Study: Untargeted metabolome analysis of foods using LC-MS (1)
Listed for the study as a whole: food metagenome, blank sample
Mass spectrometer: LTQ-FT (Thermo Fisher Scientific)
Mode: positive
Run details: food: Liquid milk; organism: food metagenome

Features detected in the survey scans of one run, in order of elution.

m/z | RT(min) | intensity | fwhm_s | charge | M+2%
696.225 | 14.23 | 1.7e4 | 80 | 2 | -
533.155 | 14.23 | 1.4e4 | 175 | - | -
458.110 | 14.23 | 1.0e4 | 91 | - | -
543.063 | 14.23 | 9.7e3 | 34 | - | -
558.125 | 14.23 | 8.5e3 | 51 | - | -
287.052 | 14.23 | 6.1e3 | 84 | - | -
307.102 | 14.23 | 3.7e3 | 27 | - | -
775.134 | 14.27 | 3.8e4 | 70 | 1 | 55
688.246 | 14.27 | 1.6e4 | 182 | - | -
883.258 | 14.27 | 1.5e4 | 105 | 2 | -
613.823 | 14.27 | 1.5e4 | 43 | - | -
603.151 | 14.27 | 1.3e4 | 97 | - | -
637.154 | 14.27 | 1.1e4 | 63 | - | -
875.270 | 14.27 | 9.4e3 | 89 | - | -
705.270 | 14.27 | 7.4e3 | 21 | - | -
381.044 | 14.27 | 5.6e3 | 85 | - | -
371.085 | 14.27 | 5.6e3 | 38 | - | -
707.067 | 14.27 | 3.1e3 | 21 | - | -
712.198 | 14.32 | 5.0e4 | 103 | 2 | -
726.199 | 14.32 | 2.2e4 | 90 | - | -
579.113 | 14.32 | 1.9e4 | 86 | 1 | -
915.212 | 14.32 | 1.5e4 | 55 | - | -
541.642 | 14.32 | 1.4e4 | 98 | - | -
644.180 | 14.32 | 1.4e4 | 120 | - | -
902.228 | 14.32 | 1.3e4 | 55 | - | -
505.175 | 14.32 | 1.2e4 | 102 | - | -
1065.309 | 14.32 | 1.2e4 | 89 | - | -
561.193 | 14.32 | 9.0e3 | 147 | - | -
686.034 | 14.32 | 7.6e3 | 60 | - | -
384.080 | 14.32 | 7.5e3 | 42 | - | -
1122.343 | 14.32 | 7.3e3 | 34 | - | -
750.201 | 14.38 | 1.0e4 | 18 | - | -
558.172 | 14.42 | 6.9e3 | 70 | 1 | -
259.114 | 14.42 | 6.9e3 | 58 | - | -
593.064 | 14.42 | 2.9e3 | 23 | - | -
541.140 | 14.45 | 2.9e4 | 180 | - | -
442.103 | 14.45 | 1.2e4 | 74 | - | -
1093.255 | 14.45 | 6.3e3 | 43 | - | -
367.109 | 14.45 | 6.0e3 | 28 | - | -
399.107 | 14.45 | 5.7e3 | 58 | - | -
